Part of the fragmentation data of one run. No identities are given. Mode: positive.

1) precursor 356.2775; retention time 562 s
```text
[227.1492,999]
[234.1344,26]
[300.1923,41]
[320.3180,42]
[321.2981,22]
[338.2378,147]
[339.2342,780]
[356.2803,81]
```

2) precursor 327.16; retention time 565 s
```text
[149.0594,268]
[177.0541,40]
[205.0854,999]
[309.1477,412]
[327.1600,44]
```

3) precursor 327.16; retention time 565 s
```text
[149.1112,198]
[205.0879,999]
[251.0514,29]
[309.2157,440]
```

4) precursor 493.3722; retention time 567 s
```text
[102.1272,999]
```

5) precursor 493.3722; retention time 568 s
```text
[102.1297,840]
[249.2156,21]
[253.1085,38]
[284.2274,23]
[363.2996,24]
[374.2575,24]
[375.2551,49]
[381.3464,42]
[391.3348,51]
[392.3232,999]
[394.1643,24]
[415.2530,25]
[417.4499,28]
[419.4034,54]
[430.2534,21]
[433.3794,110]
[435.3838,75]
[437.0430,22]
[447.1425,56]
[448.2706,120]
[449.4724,24]
[457.4697,55]
[463.1612,22]
[465.4348,21]
[475.2924,422]
[476.3264,287]
[484.7111,155]
[485.4712,28]
```

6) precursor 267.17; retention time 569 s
```text
[99.0193,69]
[119.0572,39]
[123.0948,27]
[155.0129,208]
[209.2055,55]
[211.1115,999]
[225.1588,32]
[231.2924,101]
[249.2004,260]
```

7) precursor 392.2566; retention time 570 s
```text
[207.1126,62]
[224.1391,31]
[308.1960,999]
[374.2429,425]
[392.2534,220]
```

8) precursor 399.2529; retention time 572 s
```text
[98.9837,88]
[101.0956,140]
[124.9995,55]
[143.0101,207]
[199.0726,999]
[243.0989,42]
[299.1613,220]
[343.1299,21]
```

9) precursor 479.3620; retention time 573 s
```text
[102.1268,51]
[123.1166,24]
[147.0205,28]
[149.0355,32]
[161.0358,300]
[163.0515,572]
[165.0671,82]
[175.0141,27]
[179.0463,377]
[181.0267,22]
[189.0307,74]
[193.0619,827]
[207.1129,47]
[224.1404,28]
[228.1104,29]
[245.0937,52]
[273.0284,66]
[308.1959,999]
[313.1165,23]
[325.2719,24]
[367.0688,81]
[367.2674,50]
[369.1836,25]
[374.2426,422]
[392.2530,347]
[423.1320,779]
[447.1686,73]
[479.3676,27]
```

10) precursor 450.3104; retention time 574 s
```text
[97.0639,38]
[308.1955,629]
[374.2422,425]
[377.2616,99]
[392.2530,999]
```

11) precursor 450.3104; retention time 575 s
```text
[348.2584,21]
[376.1881,25]
[387.3547,21]
[392.2270,999]
[393.0018,26]
[405.2854,49]
[415.3498,22]
[431.4400,46]
[432.2909,111]
[433.2787,78]
```

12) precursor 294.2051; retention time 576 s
```text
[221.1415,843]
[276.2916,148]
[277.1770,999]
```

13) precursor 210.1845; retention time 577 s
```text
[91.0539,37]
[93.0691,50]
[95.0850,80]
[96.0801,46]
[97.1007,82]
[100.1116,61]
[105.0690,55]
[107.0850,62]
[109.1007,87]
[110.0958,99]
[119.0853,182]
[122.0961,69]
[124.1116,71]
[128.1066,94]
[133.1008,289]
[134.0960,140]
[136.1117,186]
[138.1274,36]
[147.1165,189]
[148.1122,61]
[149.1320,165]
[150.1273,164]
[164.1423,43]
[175.1476,325]
[180.1741,122]
[190.1589,59]
[192.1743,799]
[210.1844,999]
```

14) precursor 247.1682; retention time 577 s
```text
[107.0486,12]
[107.0853,14]
[125.0958,32]
[135.0802,88]
[147.0802,24]
[149.0594,98]
[149.0957,61]
[151.0751,13]
[159.0800,24]
[161.0958,21]
[163.0749,41]
[163.1115,78]
[173.0957,41]
[175.1113,37]
[177.0906,235]
[187.1115,34]
[189.1271,42]
[191.1062,259]
[191.1435,14]
[200.1194,13]
[201.1270,77]
[203.1427,34]
[205.1219,17]
[219.1376,25]
[219.1741,22]
[229.1212,13]
[229.1581,171]
[247.1685,999]
```

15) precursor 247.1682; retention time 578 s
```text
[107.1144,36]
[125.1335,56]
[135.0617,105]
[149.0617,141]
[151.0905,28]
[161.0940,21]
[163.1303,80]
[173.1215,68]
[175.1787,77]
[177.0758,365]
[187.1040,68]
[189.1461,161]
[191.0930,683]
[201.0555,78]
[203.1799,68]
[205.1221,54]
[219.1525,119]
[229.1345,999]
```

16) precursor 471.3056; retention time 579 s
```text
[133.1464,40]
[165.0884,23]
[177.1075,29]
[277.2100,114]
[321.2626,51]
[331.1896,51]
[359.2020,999]
[371.2132,273]
[385.1182,24]
[424.2934,47]
[428.2889,47]
[453.3663,44]
[462.4742,33]
```

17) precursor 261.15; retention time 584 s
```text
[135.0930,48]
[149.1074,102]
[163.1910,38]
[173.1881,25]
[175.1748,90]
[177.1282,99]
[187.2117,73]
[189.2227,60]
[191.1440,249]
[201.1569,74]
[203.1901,111]
[205.1375,195]
[215.1566,542]
[217.1579,60]
[219.1758,90]
[225.2311,21]
[233.1750,216]
[243.1884,999]
[244.1900,20]
```

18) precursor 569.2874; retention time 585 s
```text
[135.0370,279]
[159.0327,36]
[173.0930,58]
[265.1060,157]
[283.1577,55]
[285.1353,440]
[325.1729,519]
[327.2166,224]
[457.2861,74]
[475.3629,35]
[485.2890,21]
[486.3279,53]
[497.1909,147]
[497.9471,26]
[509.4042,31]
[539.1173,25]
[551.5024,76]
[552.4157,63]
[560.2861,999]
[560.9869,327]
```

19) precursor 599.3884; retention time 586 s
```text
[159.0563,35]
[166.2089,41]
[184.1242,176]
[202.1885,54]
[216.0908,689]
[242.1480,21]
[298.2185,999]
[302.1944,280]
[309.1629,20]
[345.3401,26]
[385.2914,889]
[411.3427,21]
[416.2498,412]
[417.2074,35]
[424.3237,58]
[467.3753,719]
[468.3947,27]
[499.3445,164]
[525.3660,23]
[538.3922,62]
[543.3959,21]
[554.3673,20]
[564.3583,24]
[569.6076,35]
[581.3124,82]
[582.4244,72]
```

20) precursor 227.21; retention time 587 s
```text
[99.1348,36]
[121.1327,105]
[125.1393,35]
[127.1394,52]
[133.0517,281]
[135.1074,41]
[139.0571,88]
[141.0988,20]
[147.1670,39]
[151.1807,48]
[157.1912,27]
[163.1799,54]
[165.0941,782]
[167.1397,34]
[169.0916,251]
[171.1422,28]
[183.2237,41]
[185.2393,44]
[191.1635,418]
[195.1897,24]
[197.2213,30]
[199.1848,36]
[209.1853,999]
[210.2241,631]
```

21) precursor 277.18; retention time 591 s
```text
[109.1259,23]
[147.0692,29]
[149.0886,64]
[151.1162,25]
[155.1107,294]
[161.1103,21]
[165.1007,126]
[191.2091,21]
[193.0921,46]
[203.1706,37]
[217.1995,24]
[219.1244,80]
[221.1158,999]
[231.1102,60]
[233.1668,78]
[241.2099,28]
[249.2050,55]
[259.2102,436]
```

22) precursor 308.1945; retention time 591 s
```text
[102.0909,90]
[123.0550,40]
[207.1124,999]
[224.1389,735]
[225.1234,32]
[234.1229,22]
[290.1862,75]
[291.1701,29]
[308.1962,820]
```

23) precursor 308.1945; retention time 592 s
```text
[207.0872,999]
[224.1591,443]
[225.1346,93]
[272.1917,20]
[290.2783,189]
[291.1959,208]
```

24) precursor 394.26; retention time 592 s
```text
[308.1958,152]
[309.1995,422]
[310.2016,999]
[374.2431,45]
[376.2487,723]
[394.2595,787]
```

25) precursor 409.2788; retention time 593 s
```text
[109.1010,456]
[114.0277,293]
[140.1062,999]
[149.0593,424]
[154.8889,271]
[210.1846,404]
[221.1873,330]
[315.1744,294]
[357.2757,604]
[373.3080,930]
[374.3061,371]
[399.0408,268]
[404.9544,317]
```

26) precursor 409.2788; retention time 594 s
```text
[149.0458,40]
[181.0622,20]
[201.0981,23]
[221.2598,34]
[237.2131,23]
[269.2541,23]
[279.3177,23]
[287.2873,45]
[293.3039,29]
[295.2182,23]
[307.1901,46]
[309.2024,39]
[321.2725,75]
[333.2497,22]
[335.2019,65]
[347.4145,21]
[349.1781,134]
[351.2154,52]
[353.2118,43]
[355.4207,28]
[363.2555,109]
[367.3076,25]
[373.3655,84]
[374.4333,39]
[381.0456,21]
[391.2480,999]
[392.2200,491]
```

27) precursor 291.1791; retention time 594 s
```text
[123.1348,68]
[133.1531,42]
[135.1271,40]
[149.0897,122]
[151.1730,367]
[163.2039,30]
[165.1226,40]
[169.0991,288]
[175.1640,24]
[177.2057,25]
[179.0470,156]
[189.1495,35]
[193.1513,30]
[203.2056,28]
[205.1429,24]
[207.1366,69]
[217.2762,28]
[221.1440,300]
[229.2107,78]
[231.2573,66]
[233.2345,66]
[235.0576,642]
[245.1141,78]
[249.2041,44]
[255.2944,43]
[263.1700,34]
[273.1666,999]
[274.2607,36]
```

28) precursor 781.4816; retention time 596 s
```text
[249.2106,45]
[277.1931,46]
[278.2439,44]
[390.2076,999]
[392.2056,82]
[395.4279,61]
[499.3522,57]
[582.3650,62]
[591.3955,46]
[651.4023,60]
[652.4834,46]
[675.4280,45]
[717.1335,43]
[723.5273,49]
[731.7193,44]
[735.6776,86]
[736.6523,100]
[737.5205,67]
[741.2878,49]
[745.4559,47]
[746.5458,100]
[751.3467,167]
[752.2089,45]
[753.5698,69]
[763.5458,396]
[764.5778,170]
[769.8089,47]
[772.9515,81]
```

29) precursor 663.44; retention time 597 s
```text
[551.3541,48]
[603.4155,639]
[607.4014,300]
[646.4193,999]
```

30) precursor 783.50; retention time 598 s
```text
[308.2429,38]
[374.3236,86]
[390.3157,22]
[391.3073,100]
[392.2437,999]
[393.0884,40]
[565.6346,21]
[612.5330,20]
[685.7312,31]
[723.7928,25]
[725.0136,32]
[725.7943,24]
[747.3203,25]
[751.4700,22]
[753.5177,33]
[765.5342,141]
[766.5551,103]
[775.0578,30]
```

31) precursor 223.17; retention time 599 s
```text
[109.1487,32]
[121.1494,50]
[123.1106,75]
[125.0586,27]
[127.1556,30]
[135.1361,56]
[137.1794,47]
[139.1491,103]
[147.0691,130]
[149.0617,144]
[153.1004,114]
[163.1700,101]
[165.1630,158]
[166.0242,48]
[167.0707,250]
[177.1541,113]
[181.1160,57]
[187.1945,67]
[191.1919,26]
[195.1181,72]
[205.1553,999]
[207.0476,93]
```

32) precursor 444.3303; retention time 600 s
```text
[121.0644,339]
[133.0856,524]
[147.0801,58]
[165.0907,479]
[177.1115,88]
[209.1167,249]
[227.1272,72]
[233.1893,158]
[271.1527,62]
[277.2155,290]
[315.1793,999]
[321.2415,24]
[427.3044,101]
```

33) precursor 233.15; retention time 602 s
```text
[107.1398,142]
[135.1004,486]
[137.1724,82]
[149.1460,571]
[151.1624,42]
[161.1107,44]
[163.1247,609]
[165.1841,25]
[173.2026,90]
[175.1750,148]
[177.1368,488]
[187.0650,113]
[189.1969,98]
[191.1766,292]
[205.1516,361]
[215.1725,999]
```

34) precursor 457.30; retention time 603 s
```text
[195.1447,33]
[209.2108,42]
[221.1591,26]
[234.2263,28]
[255.2051,28]
[267.3268,30]
[299.1968,39]
[313.2077,33]
[325.2844,95]
[335.3739,25]
[339.3970,28]
[341.2286,56]
[355.3541,33]
[369.3405,24]
[383.2840,50]
[387.2974,40]
[397.3441,120]
[399.2667,999]
[400.1090,29]
[401.2897,55]
[411.2588,49]
[412.2972,72]
[421.4274,25]
[422.3438,35]
[425.3419,41]
[438.3674,25]
[439.3418,281]
[440.4394,153]
```

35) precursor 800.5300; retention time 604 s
```text
[199.2214,34]
[227.2849,193]
[255.2828,122]
[256.3044,33]
[409.4474,48]
[425.2860,36]
[436.1384,32]
[540.8146,35]
[586.4581,39]
[615.4401,95]
[671.7470,43]
[681.4629,43]
[686.4849,51]
[702.7377,71]
[709.2532,35]
[729.5417,39]
[739.5391,40]
[741.6960,32]
[742.6505,80]
[748.2991,46]
[757.7450,32]
[765.5978,285]
[770.3834,174]
[782.3685,165]
[783.4307,999]
[784.1772,65]
[791.5375,336]
[792.3070,154]
```

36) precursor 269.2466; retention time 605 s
```text
[99.0999,51]
[109.1217,325]
[123.1233,360]
[127.1005,351]
[135.1222,26]
[137.1391,224]
[149.1780,66]
[151.1812,87]
[155.1512,31]
[163.2072,120]
[167.1172,39]
[177.1709,110]
[181.1147,28]
[185.2265,21]
[191.1736,144]
[193.2242,62]
[195.1353,59]
[205.1924,30]
[207.2022,56]
[209.2395,72]
[211.1413,51]
[213.2284,86]
[223.2187,130]
[225.2237,77]
[227.1647,41]
[233.2442,999]
[251.2157,995]
[252.1992,27]
```

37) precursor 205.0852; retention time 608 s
```text
[107.0851,53]
[109.1011,79]
[121.1014,125]
[123.1163,74]
[135.0801,366]
[135.1165,157]
[149.0592,333]
[149.0959,121]
[149.1322,245]
[159.0801,115]
[163.1119,115]
[177.0541,226]
[177.0908,273]
[177.1273,147]
[187.1119,87]
[205.0857,999]
```

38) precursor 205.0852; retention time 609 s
```text
[131.1110,21]
[135.1303,193]
[149.0720,999]
[187.2418,91]
```

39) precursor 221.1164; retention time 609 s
```text
[133.0643,7]
[135.0802,9]
[137.0595,42]
[147.0801,18]
[149.0956,6]
[151.0750,22]
[151.1113,11]
[161.0958,14]
[165.0543,312]
[165.0911,16]
[175.1115,24]
[179.1064,182]
[193.1219,85]
[203.1064,20]
[203.1427,18]
[221.1169,999]
```

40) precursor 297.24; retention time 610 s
```text
[99.0998,91]
[109.0667,28]
[123.1050,27]
[140.1355,82]
[151.1448,23]
[155.1329,63]
[165.1696,46]
[175.0620,63]
[233.2001,75]
[243.2037,31]
[251.2143,110]
[261.2066,107]
[279.2357,999]
[280.2171,32]
```

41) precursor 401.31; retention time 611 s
```text
[199.1317,68]
[200.0871,44]
[201.1378,67]
[265.1411,37]
[299.1257,113]
[300.1743,292]
[301.1775,540]
[341.3730,24]
[383.1970,176]
[384.2755,999]
```

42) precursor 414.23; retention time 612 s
```text
[139.0905,59]
[203.1857,46]
[255.1408,59]
[281.2209,64]
[291.2476,65]
[309.3438,54]
[313.2746,171]
[314.1958,200]
[323.3226,59]
[328.9862,49]
[338.3632,50]
[339.3169,68]
[340.3051,44]
[353.2576,80]
[354.3387,56]
[356.2122,94]
[357.4271,111]
[368.3927,56]
[369.3487,394]
[378.3299,80]
[379.3374,205]
[382.3457,76]
[395.3547,192]
[396.3217,857]
[397.2774,999]
[405.6525,130]
```

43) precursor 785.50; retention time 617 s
```text
[227.1775,241]
[374.3419,25]
[375.2735,62]
[392.2961,290]
[393.2791,565]
[394.3390,370]
[566.9088,21]
[570.2560,27]
[611.2764,27]
[614.2914,22]
[647.5500,28]
[680.1958,37]
[689.3404,22]
[724.1348,89]
[725.4921,339]
[727.5120,28]
[733.1150,65]
[733.7498,53]
[747.0415,30]
[750.6766,42]
[755.3192,628]
[756.0574,109]
[767.3832,154]
[768.4930,999]
[769.1238,280]
[769.7499,65]
[777.0685,461]
[777.6993,150]
```

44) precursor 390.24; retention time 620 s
```text
[223.1400,41]
[306.2359,999]
[307.1620,153]
[362.2755,51]
[372.2891,36]
```

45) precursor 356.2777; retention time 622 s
```text
[227.0963,999]
[233.2008,20]
[234.1003,29]
[300.2602,69]
[310.3413,23]
[320.3181,53]
[321.3358,25]
[338.3684,199]
[339.2190,644]
```

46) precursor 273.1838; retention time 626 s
```text
[149.0722,52]
[151.1221,34]
[163.2039,32]
[189.2268,31]
[203.2414,22]
[215.1771,38]
[217.1987,136]
[227.2776,26]
[231.2100,35]
[245.2742,80]
[255.1404,999]
[256.1892,51]
```

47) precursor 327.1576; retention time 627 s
```text
[149.0595,40]
[177.0544,20]
[205.0855,433]
[281.1165,46]
[309.1477,999]
[327.1615,26]
```

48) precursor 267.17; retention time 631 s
```text
[99.0127,81]
[155.0544,201]
[209.2363,51]
[211.0840,999]
[231.2216,74]
[235.0969,48]
[249.1916,164]
```

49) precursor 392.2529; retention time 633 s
```text
[207.1125,59]
[224.1390,26]
[307.1841,29]
[308.1960,999]
[374.2428,405]
[392.2532,197]
```

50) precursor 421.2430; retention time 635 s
```text
[146.9812,60]
[221.0546,24]
[235.1185,45]
[236.1263,56]
[253.1288,53]
[263.1123,22]
[281.2442,34]
[291.1934,706]
[321.1425,125]
[337.1849,29]
[375.2507,244]
[376.2586,999]
```

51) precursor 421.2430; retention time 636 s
```text
[319.1552,999]
[320.1321,21]
[337.1854,178]
[375.2687,72]
[376.2619,130]
[403.2947,30]
```

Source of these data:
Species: Homo sapiens
Acquired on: LTQ Orbitrap Velos
Sample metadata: time: 12 h; method: lipidomics, positive mode, HSS T3 column, LTQ Orbitrap Velos; extract: MPLEx chloroform phase (lipids); treatment: icMERS-CoV infection; material: primary human microvascular endothelial cells
Dataset: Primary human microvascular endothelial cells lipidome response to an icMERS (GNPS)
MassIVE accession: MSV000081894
